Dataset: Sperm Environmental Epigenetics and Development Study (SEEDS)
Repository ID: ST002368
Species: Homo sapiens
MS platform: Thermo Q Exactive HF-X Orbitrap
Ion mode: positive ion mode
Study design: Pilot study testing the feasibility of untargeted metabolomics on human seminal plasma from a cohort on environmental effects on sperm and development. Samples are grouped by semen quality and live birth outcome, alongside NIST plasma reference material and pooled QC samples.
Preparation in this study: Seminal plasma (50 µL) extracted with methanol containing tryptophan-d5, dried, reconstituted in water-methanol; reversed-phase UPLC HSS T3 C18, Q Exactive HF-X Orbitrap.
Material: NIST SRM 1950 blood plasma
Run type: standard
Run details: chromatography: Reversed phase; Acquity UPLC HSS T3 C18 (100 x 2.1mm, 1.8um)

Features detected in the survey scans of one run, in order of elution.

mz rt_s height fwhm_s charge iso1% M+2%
213.007 683 2.2e5 51 - - -
191.000 683 1.8e5 20 - - -
137.066 683 1.7e5 14 - - -
87.972 683 1.7e5 14 - - -
265.141 684 2.3e5 14 - - -
205.122 686 1.1e6 8 - - -
263.162 686 5.3e5 8 - - -
139.063 686 3.1e5 28 - - -
98.060 686 2.0e5 17 - - -
160.133 686 1.9e5 11 - - -
141.091 687 3.1e5 40 - - -
195.136 687 2.5e5 18 - - -
143.068 687 2.3e5 88 - - -
111.021 687 2.0e5 26 - - -
166.989 687 1.8e5 8 - - -
344.990 687 1.8e5 18 - - -
255.157 689 6.9e6 8 - - -
223.130 689 4.0e6 8 1 11 -
183.138 689 8.8e5 8 - - -
295.151 689 3.8e5 11 - - -
119.086 689 1.8e5 14 - - -
215.164 690 2.7e6 8 - - -
281.172 690 2.6e5 23 - - -
111.044 690 1.7e5 25 - - -
151.073 692 2.4e5 15 - - -
146.003 692 2.1e5 22 - - -
87.044 693 1.8e5 17 - - -
207.136 695 8.9e5 20 - - -
118.125 695 3.3e5 20 - - -
175.977 695 2.2e5 17 - - -
159.157 696 7.4e6 5 - - -
139.075 696 1.2e6 8 - - -
113.060 696 6.6e5 6 - - -
225.146 696 4.9e5 11 - - -
185.154 696 4.1e5 37 - - -
167.106 696 2.7e5 15 - - -
181.000 696 2.2e5 49 - - -
163.981 696 2.0e5 9 - - -
167.143 696 1.9e5 14 - - -
251.125 698 1.2e6 6 - - -
145.050 698 5.7e5 14 - - -
187.094 698 2.2e5 9 - - -
258.988 698 1.8e5 12 - - -
134.038 700 2.1e5 6 - - -
153.044 700 2.1e5 18 - - -
167.023 701 3.0e6 560 - - -
318.957 701 2.6e5 29 - - -
152.986 701 2.3e5 60 - - -
115.039 701 2.1e5 14 - - -
226.180 703 9.6e6 5 - - -
244.191 703 8.2e6 5 - - -
221.115 703 5.8e5 8 - - -
116.988 703 4.6e5 27 - - -
350.983 703 2.2e5 35 - - -
199.058 703 2.1e5 11 - - -
179.107 706 5.6e6 5 - - -
241.141 706 1.2e6 6 - - -
221.151 706 9.3e5 8 - - -
91.956 706 2.0e5 12 - - -
235.130 707 2.3e6 8 - - -
277.141 707 1.2e6 8 - - -
195.138 707 6.0e5 6 - - -
142.949 707 2.5e5 44 - - -
201.073 707 2.4e5 143 - - -
190.039 707 2.3e5 64 - - -
267.157 709 3.3e6 8 - - -
227.164 709 1.3e6 8 - - -
249.146 709 2.8e5 8 - - -
138.055 709 2.8e5 74 - - -
167.106 709 2.7e5 21 - - -
145.050 710 5.3e5 17 - - -
211.131 712 2.0e6 6 - - -
149.133 712 5.0e5 8 - - -
148.002 712 3.7e5 310 - - -
142.086 712 2.3e5 37 - - -
391.284 712 2.3e5 32 - - -
153.044 712 2.0e5 12 - - -
337.004 712 1.9e5 14 - - -
243.196 713 8.0e6 6 - - -
95.086 713 6.6e6 6 - - -
193.159 713 5.2e6 6 - - -
175.148 713 5.1e6 6 - - -
109.101 713 4.6e6 6 - - -
312.148 713 4.2e6 6 - - -
211.169 713 3.9e6 6 - - -
268.188 713 3.0e6 6 - - -
81.070 713 1.9e6 6 - - -
91.054 713 1.2e6 8 - - -
183.174 713 1.1e6 6 - - -
123.117 713 1.1e6 15 - - -
328.120 713 1.1e6 6 - - -
133.101 713 8.2e5 7 - - -
229.180 713 6.7e5 7 - - -
119.086 713 5.8e5 8 - - -
105.070 713 4.4e5 15 - - -
151.112 713 3.2e5 12 - - -
121.989 713 2.4e5 57 - - -
155.030 715 5.2e6 522 - - -
235.167 715 5.1e5 6 - - -
261.146 715 2.9e5 12 - - -
129.102 715 2.3e5 15 - - -
178.029 715 1.8e5 8 - - -
237.146 716 1.7e6 17 - - -
209.115 716 9.6e5 12 - - -
305.172 716 7.7e5 5 - - -
248.034 716 3.1e5 296 - - -
132.066 716 2.8e5 114 - - -
139.037 716 2.2e5 29 - - -
139.075 719 1.3e6 6 - - -
139.077 719 6.2e5 9 - - -
137.066 719 2.3e5 11 - - -
342.264 721 1.6e6 8 - - -
202.047 721 3.8e5 281 - - -
158.087 721 2.7e5 192 - - -
195.063 721 2.5e5 59 - - -
124.039 721 2.2e5 12 - - -
157.122 722 2.5e6 6 - - -
247.130 722 1.4e6 6 - - -
119.090 722 1.8e5 8 - - -
149.998 724 5.0e6 439 1 4 -
275.125 724 1.5e6 6 - - -
171.979 724 3.4e5 399 - - -
239.076 724 2.4e5 29 - - -
138.952 724 2.3e5 25 - - -
111.021 724 2.1e5 20 - - -
183.081 726 8.9e6 6 1 13 -
167.107 726 6.5e5 12 - - -
105.034 726 3.8e5 9 - - -
146.003 726 2.4e5 15 - - -
111.044 726 2.3e5 14 - - -
73.065 727 8.0e6 231 - - -
172.170 727 8.6e5 5 - - -
147.120 727 6.8e5 68 - - -
94.065 727 3.2e5 188 - - -
140.980 727 2.9e5 31 - - -
128.980 727 2.7e5 199 - - -
139.084 727 2.1e5 18 - - -
184.973 727 1.9e5 22 - - -
152.006 729 5.5e5 431 - - -
157.002 729 2.9e5 353 - - -
344.990 729 2.8e5 37 - - -
134.038 729 2.5e5 12 - - -
193.012 729 2.5e5 45 - - -
142.949 729 2.2e5 8 - - -
131.980 729 2.0e5 15 - - -
211.130 730 1.9e6 6 - - -
253.141 730 1.5e6 8 - - -
239.125 730 1.5e6 8 - - -
151.016 730 9.8e5 438 - - -
225.147 730 4.5e5 20 - - -
141.091 730 2.5e5 12 - - -
152.071 730 2.4e5 37 - - -
194.991 730 2.0e5 12 - - -
265.141 732 2.5e6 9 - - -
193.120 732 1.9e6 6 - - -
257.115 732 5.2e5 15 - - -
139.063 732 2.5e5 16 - - -
213.007 732 2.3e5 25 - - -
113.096 732 2.2e5 11 - - -
174.128 732 1.9e5 15 - - -
223.167 733 1.2e6 14 - - -
167.107 733 1.1e6 6 - - -
121.101 733 8.3e5 8 - - -
251.125 733 5.7e5 14 - - -
183.024 733 4.4e5 352 - - -
149.002 733 3.0e5 16 - - -
143.068 733 2.4e5 28 - - -
235.130 735 3.9e6 6 - - -
209.154 735 2.0e6 6 - - -
195.138 735 1.9e6 9 - - -
427.267 735 1.2e6 12 - - -
227.164 735 1.1e6 9 - - -
255.157 736 9.8e6 5 - - -
171.138 736 1.1e6 12 - - -
291.157 736 1.0e6 8 - - -
264.056 736 3.0e5 25 - - -
223.130 739 1.1e6 8 - - -
194.118 739 4.5e5 18 - - -
187.094 739 2.0e5 20 - - -
269.172 741 1.0e6 8 - - -
70.981 741 8.8e5 502 - - -
185.031 741 3.1e5 274 - - -
125.071 741 1.8e5 20 - - -
175.977 741 1.8e5 22 - - -
352.984 743 8.3e6 8 - - -
131.011 743 2.7e6 6 - - -
263.056 743 2.1e6 31 - - -
251.000 743 1.8e6 6 - - -
252.997 743 1.2e6 6 - - -
354.981 743 1.1e6 5 - - -
174.992 743 8.2e5 6 - - -
200.237 743 7.7e5 6 - - -
152.986 743 2.6e5 28 - - -
154.123 743 2.3e5 12 - - -
129.102 743 2.2e5 26 - - -
335.183 744 3.7e5 9 - - -
124.039 744 3.0e5 32 - - -
166.981 744 2.9e5 22 - - -
152.071 744 2.8e5 84 - - -
265.053 744 2.4e5 18 - - -
